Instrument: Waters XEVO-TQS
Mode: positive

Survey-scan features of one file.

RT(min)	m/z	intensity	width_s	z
0.58	516.746	1.3e8	5	-
0.58	516.682	1.3e8	4	-
0.58	516.618	1.3e8	5	-
0.58	516.554	1.3e8	5	-
0.58	516.490	1.3e8	5	-
0.58	516.426	1.3e8	5	-
0.58	516.362	1.3e8	5	-
0.58	516.298	1.3e8	5	-
0.58	516.234	1.3e8	5	-
0.58	516.170	1.3e8	5	-
0.58	516.106	1.3e8	5	-
0.58	516.042	1.3e8	5	-
0.58	515.978	1.3e8	5	-
0.58	515.914	1.3e8	5	-
0.58	515.850	1.3e8	5	-
0.58	515.786	1.3e8	5	-
0.58	609.881	1.3e8	6	-
0.58	609.561	1.1e8	6	-
0.58	610.329	1.0e8	6	-
0.58	685.155	1.0e8	6	-
0.58	684.899	9.9e7	6	-
0.58	685.603	8.2e7	6	-
0.58	611.161	7.3e7	8	-
0.58	686.179	7.0e7	6	-
0.58	611.289	6.7e7	7	-
0.60	537.421	1.3e8	5	-
0.60	536.973	1.3e8	5	-
0.60	536.781	1.3e8	5	-
0.60	536.717	1.3e8	5	-
0.60	536.653	1.3e8	4	-
0.60	537.485	1.3e8	5	-
0.60	553.296	1.3e8	4	-
0.60	553.168	1.3e8	4	-
0.60	553.104	1.3e8	4	-
0.60	538.574	1.3e8	4	-
0.60	538.510	1.3e8	4	-
0.60	538.446	1.3e8	4	-
0.60	538.382	1.3e8	4	-
0.60	538.318	1.3e8	4	-
0.60	538.254	1.3e8	4	-
0.60	538.190	1.3e8	4	-
0.60	538.126	1.3e8	4	-
0.60	538.061	1.3e8	4	-
0.60	537.998	1.3e8	4	-
0.60	537.934	1.3e8	4	-
0.60	537.869	1.3e8	4	-
0.60	537.805	1.3e8	4	-
0.60	537.742	1.3e8	4	-
0.60	537.613	1.3e8	5	-
0.60	537.549	1.3e8	5	-
0.60	537.677	1.3e8	5	-
0.60	610.073	1.3e8	6	-
0.60	610.009	1.3e8	6	-
0.60	610.137	1.3e8	6	-
0.60	609.945	1.2e8	6	-
0.60	609.753	1.2e8	6	-
0.60	609.689	1.2e8	6	-
0.60	609.817	1.2e8	6	-
0.60	610.201	1.2e8	6	-
0.60	609.625	1.1e8	6	-
0.60	610.265	1.1e8	6	-
0.60	684.963	1.0e8	6	-
0.60	685.027	9.9e7	6	-
0.60	685.283	9.4e7	6	-
0.60	684.771	9.3e7	6	-
0.60	684.835	9.2e7	6	-
0.60	610.393	9.1e7	6	-
0.60	685.219	9.0e7	5	-
0.60	685.091	8.9e7	6	-
0.60	610.457	8.8e7	6	-
0.60	685.347	8.4e7	6	-
0.60	609.497	8.4e7	6	-
0.60	610.521	8.0e7	6	-
0.60	610.777	8.0e7	7	-
0.60	685.411	7.9e7	6	-
0.60	610.969	7.8e7	7	-
0.60	610.841	7.8e7	7	-
0.60	685.475	7.8e7	6	-
0.60	611.033	7.7e7	7	-
0.60	610.905	7.6e7	7	-
0.60	685.539	7.6e7	6	-
0.60	610.649	7.6e7	7	-
0.60	685.731	7.4e7	6	-
0.60	685.987	7.2e7	6	-
0.60	610.585	7.1e7	7	-
0.60	610.713	7.1e7	7	-
0.60	611.097	7.0e7	7	-
0.60	609.433	6.8e7	6	-
0.60	535.949	6.7e7	10	-
0.60	536.013	5.7e7	10	-
0.64	414.902	1.3e8	3	-
0.64	415.094	1.3e8	3	-
0.64	415.158	1.3e8	3	-
0.64	415.222	1.3e8	3	-
0.64	611.993	3.2e7	8	-
0.65	388.144	3.6e7	194	-
0.65	388.400	3.5e7	186	-
0.65	388.464	3.2e7	202	-
0.67	831.794	3.0e7	153	-
0.67	832.050	2.9e7	176	-
0.67	832.434	2.8e7	145	-
0.67	832.370	2.8e7	166	-
0.67	832.242	2.8e7	159	-
0.67	832.498	2.7e7	147	-
0.67	832.562	2.6e7	176	-
0.67	487.813	2.6e7	166	-
0.69	832.114	3.1e7	152	-
0.69	832.178	3.1e7	151	-
0.69	831.986	3.1e7	168	-
0.69	831.666	2.9e7	166	-
0.69	831.730	2.8e7	192	-
0.69	832.306	2.5e7	187	-
0.69	831.602	2.5e7	170	-
0.69	831.474	2.3e7	135	-
0.69	833.394	2.2e7	190	-
0.69	833.202	2.2e7	164	-
0.71	570.131	1.8e7	167	-
0.71	326.241	1.7e7	128	-
0.72	487.749	3.0e7	183	-
0.72	240.202	2.8e7	362	-
0.72	240.394	2.7e7	194	-
0.72	487.877	1.9e7	174	-
0.72	570.259	1.9e7	205	-
0.72	834.290	1.8e7	132	-
0.72	326.561	1.6e7	35	-
0.74	542.286	1.8e7	238	-
0.74	388.656	1.7e7	224	-
0.76	459.903	2.3e7	203	-
0.76	542.094	1.7e7	161	-
0.78	460.543	1.8e7	174	-
0.81	542.478	1.9e7	210	-
0.83	513.737	3.7e7	180	-
0.83	833.906	2.1e7	178	-
0.83	460.287	2.0e7	230	-
0.85	459.839	3.1e7	204	-
0.86	570.387	2.0e7	201	-
0.86	833.522	1.9e7	201	-
0.86	570.579	1.8e7	152	-
0.88	833.010	2.3e7	176	-
0.88	460.415	2.0e7	258	-
0.90	535.885	1.8e7	101	-
0.92	303.644	3.2e7	150	-
0.92	240.266	2.7e7	392	-
0.92	305.628	2.4e7	469	-
0.92	460.031	1.9e7	229	-
0.92	460.480	1.9e7	215	-
0.93	833.778	2.1e7	201	-
0.95	240.138	2.9e7	259	-
0.95	334.692	2.8e7	267	-
0.95	686.371	1.8e7	148	-
0.97	459.967	2.0e7	213	-
0.97	268.498	1.7e7	275	-
0.99	832.882	2.4e7	179	-
0.99	460.095	1.8e7	218	-
0.99	349.159	1.8e7	180	-
0.99	349.031	1.7e7	211	-
0.99	348.903	1.7e7	98	-
0.99	349.223	1.7e7	213	-
1.01	570.451	1.9e7	165	-
1.01	349.095	1.8e7	223	-
1.01	570.067	1.8e7	171	-
1.01	349.287	1.7e7	147	-
1.01	402.099	1.6e7	89	-
1.02	240.010	2.6e7	417	-
1.02	542.158	1.7e7	178	-
1.04	240.074	2.8e7	244	-
1.04	362.730	2.2e7	337	-
1.04	535.693	1.7e7	103	-
1.06	240.522	2.1e7	289	-
1.08	460.223	1.9e7	206	-
1.13	240.458	2.4e7	194	-
1.13	570.515	1.9e7	222	-
1.16	536.141	1.9e7	102	-
1.16	570.195	1.9e7	182	-
1.20	362.666	3.1e7	396	-
1.22	240.330	2.7e7	387	-
1.22	536.077	1.8e7	103	-
1.23	542.030	1.7e7	193	-
1.25	833.970	2.0e7	179	-
1.29	542.222	1.7e7	222	-
1.36	570.323	2.1e7	211	-
1.36	535.757	1.8e7	112	-
1.38	834.098	1.8e7	169	-
1.38	535.565	1.7e7	81	-
1.39	833.714	2.0e7	182	-
1.39	686.435	1.8e7	142	-
1.41	516.682	1.7e7	165	-
1.46	833.842	2.0e7	180	-
1.46	460.159	1.9e7	226	-
1.48	833.074	2.2e7	181	-
1.50	239.946	2.5e7	391	-
1.50	460.608	1.6e7	58	-
1.52	402.163	1.7e7	159	-
1.53	833.650	2.0e7	180	-
1.55	833.138	2.2e7	190	-
1.57	760.491	1.6e7	164	-
1.62	536.205	1.7e7	79	-
1.64	460.352	2.1e7	215	-
1.66	239.882	2.3e7	360	-
1.68	542.414	1.9e7	182	-
1.71	832.946	2.5e7	185	-
1.71	833.586	1.9e7	188	-
1.85	239.818	2.0e7	337	-
1.87	834.034	1.9e7	184	-
1.98	834.162	1.8e7	182	-
2.08	359.594	3.2e7	199	-
3.51	268.434	1.9e7	395	-
3.60	145.003	1.7e7	198	-
3.76	181.303	2.2e7	300	-
3.77	181.047	3.5e7	280	-
3.77	140.329	2.5e7	170	-
3.79	262.928	1.8e7	79	-
3.81	139.881	5.2e7	185	-
3.81	139.561	3.6e7	163	-
3.81	139.497	2.6e7	145	-
3.83	139.945	5.7e7	195	-
3.83	140.137	5.6e7	175	-
3.83	139.817	5.3e7	173	-
3.88	140.201	5.1e7	170	-
3.88	140.265	4.0e7	163	-
3.90	140.009	5.5e7	168	-
3.92	180.791	3.0e7	277	-
3.92	144.875	1.7e7	202	-
3.93	139.753	5.3e7	181	-
3.93	139.625	4.2e7	178	-
3.93	144.939	1.7e7	202	-
3.95	180.855	3.2e7	224	-
3.95	262.992	1.6e7	90	-
3.97	139.689	4.6e7	188	-
3.99	140.073	5.4e7	179	-
3.99	180.727	3.0e7	224	-
4.07	180.919	3.3e7	228	-
4.09	262.800	1.6e7	98	-
4.15	180.983	3.4e7	275	-
4.16	181.111	3.3e7	279	-
4.16	180.535	1.8e7	193	-
4.43	144.811	1.7e7	196	-
4.48	144.747	1.7e7	162	-
4.52	128.933	2.7e7	40	-
4.52	128.869	2.7e7	24	-
4.52	128.805	2.7e7	36	-
4.52	128.677	2.5e7	29	-
4.52	129.061	2.3e7	41	-
4.52	129.189	2.3e7	37	-
4.52	129.125	2.3e7	53	-
4.52	128.549	1.8e7	15	-
4.52	357.097	1.8e7	190	-
4.52	128.613	1.6e7	50	-
4.53	128.997	2.8e7	29	-
4.53	128.741	2.6e7	12	-
4.53	356.841	1.8e7	238	-
4.53	262.864	1.7e7	91	-
4.57	145.067	1.8e7	220	-
4.69	180.663	2.7e7	215	-
4.71	180.599	2.3e7	282	-
4.80	181.175	3.2e7	273	-
4.92	181.239	2.8e7	286	-
5.03	358.825	2.3e7	253	-
5.03	356.905	1.9e7	220	-
5.08	358.569	2.4e7	261	-
5.08	357.033	1.8e7	202	-
5.15	356.969	1.8e7	242	-
5.19	799.023	1.8e7	268	-
5.24	356.777	1.9e7	248	-
5.42	356.521	1.7e7	199	-
5.47	799.151	1.8e7	260	-
5.50	358.441	2.3e7	256	-
5.50	798.639	1.8e7	284	-
5.52	798.959	1.9e7	293	-
5.52	798.831	1.8e7	280	-
5.61	268.178	4.5e7	272	-
5.68	799.087	1.8e7	275	-
5.70	798.895	1.8e7	290	-
5.77	798.575	1.8e7	288	-
5.79	358.313	1.8e7	237	-
5.80	358.890	2.4e7	243	-
5.80	358.697	2.4e7	238	-
5.80	358.505	2.3e7	257	-
5.80	359.082	1.9e7	226	-
5.82	358.761	2.3e7	242	-
5.82	359.018	2.0e7	252	-
5.87	269.778	4.0e7	253	-
5.89	268.242	3.8e7	272	-
5.89	358.633	2.2e7	254	-
5.89	356.457	1.7e7	139	-
5.93	269.586	3.5e7	255	-
6.01	269.906	4.2e7	239	-
6.01	269.650	3.9e7	255	-
6.01	356.713	1.9e7	230	-
6.03	269.458	2.9e7	254	-
6.05	269.394	2.1e7	267	-
6.05	686.243	2.0e7	171	-
6.05	356.649	1.9e7	228	-
6.07	267.858	5.1e7	262	-
6.12	356.585	1.9e7	233	-
6.19	179.126	4.3e7	238	-
6.19	358.377	2.0e7	257	-
6.21	757.483	2.9e7	204	-
6.21	179.318	2.7e7	239	-
6.23	758.891	3.2e7	218	-
6.28	760.747	1.7e7	143	-
6.30	758.827	3.2e7	219	-
6.30	760.491	1.9e7	218	-
6.31	758.571	3.1e7	218	-
6.31	758.635	3.1e7	215	-
6.31	759.339	2.7e7	217	-
6.35	760.555	1.8e7	193	-
6.40	759.595	2.6e7	221	-
6.42	267.794	4.9e7	271	-
6.42	358.953	2.2e7	243	-
6.44	798.767	1.8e7	275	-
6.47	760.235	2.5e7	242	-
6.47	798.703	1.8e7	266	-
6.49	267.986	5.5e7	270	-
6.49	270.034	4.3e7	252	-
6.49	269.970	4.0e7	255	-
6.49	270.098	3.9e7	253	-
6.49	758.443	3.2e7	200	-
6.49	759.083	3.1e7	222	-
6.49	759.915	2.9e7	198	-
6.49	268.306	2.8e7	294	-
6.49	270.290	2.0e7	259	-
6.51	268.114	5.1e7	276	-
6.56	269.714	4.0e7	240	-
6.56	758.315	3.3e7	212	-
6.56	759.467	2.7e7	219	-
6.58	267.666	4.3e7	247	-
6.58	267.538	3.7e7	249	-
6.60	758.379	3.3e7	203	-
6.60	268.370	2.1e7	421	-
6.60	798.511	1.7e7	210	-
6.60	760.619	1.6e7	165	-
6.61	760.875	1.8e7	162	-
6.63	759.019	3.2e7	210	-
6.63	759.787	2.9e7	236	-
6.63	759.211	2.7e7	204	-
6.63	759.403	2.6e7	197	-
6.63	760.363	2.1e7	215	-
6.65	757.355	1.9e7	181	-
6.69	757.419	2.4e7	210	-
6.72	759.723	2.9e7	230	-
6.72	759.659	2.8e7	188	-
6.72	760.171	2.5e7	214	-
6.74	269.842	4.2e7	252	-
6.74	270.162	3.5e7	254	-
6.74	759.851	2.9e7	204	-
6.76	760.299	2.5e7	198	-
6.76	760.427	2.1e7	225	-
6.81	267.602	3.8e7	248	-
6.81	758.763	3.2e7	225	-
6.81	760.683	1.7e7	174	-
6.90	268.050	5.3e7	271	-
6.90	267.730	4.8e7	261	-
6.90	759.531	2.7e7	204	-
6.90	178.550	2.2e7	230	-
6.91	267.474	3.1e7	235	-
6.93	759.275	2.9e7	194	-
6.93	760.811	1.7e7	129	-
6.95	759.979	3.1e7	196	-
6.95	761.003	1.7e7	166	-
6.98	267.922	5.1e7	254	-
6.98	267.410	2.2e7	239	-
7.00	179.190	3.9e7	228	-
7.00	270.226	2.9e7	242	-
7.02	178.998	4.0e7	238	-
7.06	179.062	4.1e7	219	-
7.06	178.934	3.9e7	239	-
7.06	179.254	3.4e7	221	-
7.11	178.870	4.0e7	239	-
7.11	269.522	3.5e7	252	-
7.16	760.939	1.7e7	169	-
7.21	178.678	3.5e7	218	-
7.23	178.806	3.7e7	228	-
7.23	178.742	3.6e7	240	-
7.23	178.614	2.9e7	208	-
7.27	161.905	2.2e7	248	-
7.34	162.033	2.2e7	219	-
7.34	161.841	2.0e7	250	-
7.34	179.382	1.7e7	73	-
7.39	750.762	1.7e7	151	-
7.43	161.777	1.9e7	152	-
7.43	751.018	1.7e7	158	-
7.44	252.429	2.0e7	148	-
7.46	250.893	3.8e7	202	-
7.48	340.069	1.7e7	114	-
7.53	253.069	3.3e7	194	-
7.53	758.507	3.1e7	210	-
7.66	339.429	1.6e7	94	-
7.67	250.701	3.6e7	194	-
7.67	250.509	2.9e7	167	-
7.67	621.850	1.7e7	110	-
7.69	252.749	3.3e7	201	-
7.69	252.493	2.6e7	186	-
7.69	118.049	2.0e7	116	-
7.71	250.445	2.3e7	188	-
7.73	750.954	1.7e7	165	-
7.74	252.685	3.4e7	197	-
7.74	149.868	1.7e7	85	-
7.76	578.388	1.9e7	150	-
7.78	622.298	2.0e7	156	-
